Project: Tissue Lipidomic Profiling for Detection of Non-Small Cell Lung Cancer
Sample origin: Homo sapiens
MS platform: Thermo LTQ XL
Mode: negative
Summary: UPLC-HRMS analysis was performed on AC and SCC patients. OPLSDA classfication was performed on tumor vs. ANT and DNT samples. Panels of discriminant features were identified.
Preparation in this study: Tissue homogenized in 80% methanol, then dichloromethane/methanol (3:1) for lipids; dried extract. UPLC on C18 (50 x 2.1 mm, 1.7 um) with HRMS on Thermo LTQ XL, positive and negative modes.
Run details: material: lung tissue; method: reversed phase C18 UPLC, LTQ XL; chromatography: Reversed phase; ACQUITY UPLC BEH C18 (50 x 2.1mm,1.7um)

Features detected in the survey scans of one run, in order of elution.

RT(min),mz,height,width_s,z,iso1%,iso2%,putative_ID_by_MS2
8.92,608.5254,7.6e5,15,1,39,9,
8.92,676.5128,3.7e5,13,1,45,-,
8.95,790.5384,2.6e6,13,1,51,20,
8.97,854.5908,1.3e7,23,1,53,16,C47H85NO10P-
8.97,223.0275,4.6e5,23,-,-,-,
9.00,165.0396,7.5e5,23,-,-,-,
9.00,239.0590,6.0e5,23,-,-,-,
9.00,880.6069,6.0e5,23,1,58,16,C48H86NO8P [M+HCOO]-
9.00,801.6127,5.2e5,16,1,47,12,SM 38:2;O2; C43H85N2O6P [M+HCOO]-
9.00,1025.2523,4.9e5,21,1,98,95,
9.03,313.0781,5.4e5,23,-,-,-,
9.03,827.6290,2.8e5,23,1,42,-,
9.19,913.5808,5.0e5,23,1,57,20,PI 40:4; C49H87O13P [M-H]-
9.19,649.5133,4.9e5,33,1,24,-,
9.19,853.6443,3.1e5,30,1,43,-,
9.25,581.5259,1.0e6,73,1,36,7,C35H69N2O4-
9.28,792.5785,5.6e5,25,-,-,-,
9.33,838.5598,3.2e6,26,1,51,15,
9.39,830.5915,2.1e7,30,1,51,14,C44H84NO8P [M+HCOO]-
9.47,736.5286,2.1e6,36,1,44,11,
9.53,584.5258,9.2e5,26,1,39,8,
9.58,716.5234,6.6e6,30,1,45,11,PE 34:1; C39H76NO8P [M-H]-
9.66,766.5390,2.0e7,28,1,47,13,
9.69,792.5536,8.7e5,25,1,49,-,PE 40:5; C45H80NO8P [M-H]-
9.72,863.5650,4.7e6,20,1,50,15,PI 36:1; C45H85O13P [M-H]-
9.80,762.5661,1.9e6,26,1,44,-,
9.80,788.5751,7.8e5,12,-,-,-,
9.88,814.5605,1.0e6,70,1,48,-,C44H82NO10P [M-H]-
9.91,788.5444,3.0e7,50,1,47,13,
9.94,789.5791,5.4e5,33,-,-,-,
9.94,889.5805,2.9e5,58,1,55,22,
9.99,838.5972,3.7e5,28,1,57,-,
10.02,774.5443,3.2e6,30,-,-,-,
10.05,856.6068,1.9e6,30,1,53,16,C46H86NO8P [M+HCOO]-
10.13,742.5393,9.1e6,38,1,45,11,
10.16,775.5490,5.0e6,45,1,59,-,PG 36:1; C42H81O10P [M-H]-
10.16,818.5919,8.1e5,30,1,50,12,
10.16,802.5604,3.7e5,53,1,42,-,
10.24,764.5812,2.1e6,15,1,48,10,
10.30,790.5959,3.0e6,20,1,48,10,
10.46,840.6123,8.3e5,27,1,51,16,
10.49,816.6120,3.6e5,55,1,45,-,
10.69,792.5536,7.6e5,30,1,49,-,PE 40:5; C45H80NO8P [M-H]-
10.80,768.5541,2.1e6,32,1,48,13,PE 38:3; C43H80NO8P [M-H]-
10.80,882.6228,4.8e5,32,1,49,14,
10.88,750.5439,2.8e7,32,1,47,13,C43H78NO7P [M-H]-
10.88,700.5284,1.4e7,32,1,43,11,C39H76NO7P [M-H]-
10.88,777.5622,1.4e6,38,-,-,-,
10.88,473.2823,4.5e5,48,1,29,-,
10.94,730.5390,3.6e5,20,1,42,-,PE 35:1; C40H78NO8P [M-H]-
11.05,726.5441,4.3e6,38,1,46,12,C41H78NO7P [M-H]-
11.05,610.5407,9.1e5,35,1,40,9,C37H72NO5-
11.05,772.5500,4.0e5,18,1,37,-,
11.05,600.5123,3.5e5,33,1,41,35,
11.32,806.5915,4.8e6,33,1,47,13,
11.32,678.5270,4.7e5,33,1,43,-,
11.41,803.6284,1.8e6,33,1,49,13,SM 38:1;O2; C43H87N2O6P [M+HCOO]-
11.41,764.5566,3.3e5,20,1,50,-,
11.52,239.0591,7.4e5,28,-,-,-,
11.52,223.0277,5.4e5,28,-,-,-,
11.52,165.0397,4.7e5,28,-,-,-,
11.52,313.0783,2.9e5,30,-,-,-,
11.55,832.6074,1.4e7,32,1,50,14,
11.55,855.6594,5.7e6,32,1,53,15,SM 42:3;O2; C47H91N2O6P [M+HCOO]-
11.55,794.5705,2.7e6,18,1,49,13,PE 40:4; C45H82NO8P [M-H]-
11.55,858.6233,7.0e5,42,1,53,-,C46H88NO8P [M+HCOO]-
11.66,636.5572,5.1e5,32,1,49,11,C39H74NO5-
11.66,704.5448,3.0e5,22,1,44,-,
11.69,829.6446,1.6e6,38,1,50,15,SM 40:2;O2; C45H89N2O6P [M+HCOO]-
11.88,688.5887,3.8e5,27,1,45,-,
12.19,677.5450,4.2e5,94,-,-,-,
12.22,609.5574,9.2e5,75,1,40,10,C37H73N2O4-
12.24,714.5445,4.8e5,47,1,47,12,C40H78NO7P [M-H]-
12.36,770.5706,6.9e5,49,1,50,14,PE 38:2; C43H82NO8P [M-H]-
12.38,744.5550,1.4e7,35,1,45,12,
12.38,812.5432,3.9e5,37,1,46,-,
12.61,842.5920,1.2e6,47,-,-,-,C46H86NO10P [M-H]-
12.69,843.5957,6.6e5,45,-,-,-,
12.72,843.6601,6.2e5,57,1,49,14,
12.80,816.5769,1.6e6,28,1,46,12,C44H83NO10P-
12.80,857.6744,3.4e5,39,1,49,15,
12.83,875.6866,4.5e5,23,1,52,16,
12.94,778.5757,3.8e6,33,1,49,-,
13.19,792.6130,3.4e5,37,1,52,12,
13.33,248.9601,3.2e5,35,-,-,-,
13.39,160.8411,2.6e6,42,-,-,-,
13.39,162.8380,2.4e6,47,1,2,32,
13.64,804.5920,5.7e5,20,1,50,-,C47H84NO7P [M-H]-
13.72,728.5598,9.8e6,13,1,44,12,C41H80NO7P [M-H]-
13.72,778.5754,3.0e6,22,1,51,-,C45H82NO7P [M-H]-
13.78,830.5994,3.9e5,25,1,59,-,
13.78,622.5775,3.8e5,13,1,46,-,
13.78,677.5445,3.7e5,78,-,-,-,
13.78,423.3266,2.8e5,41,-,-,-,
13.80,754.5750,1.2e6,23,1,48,-,C43H82NO7P [M-H]-
13.83,239.0590,2.7e6,12,-,-,-,
13.83,223.0275,2.0e6,12,-,-,-,
13.83,313.0781,1.4e6,12,-,-,-,
13.83,165.0396,1.1e6,12,-,-,-,
13.83,780.5896,9.2e5,50,1,45,-,
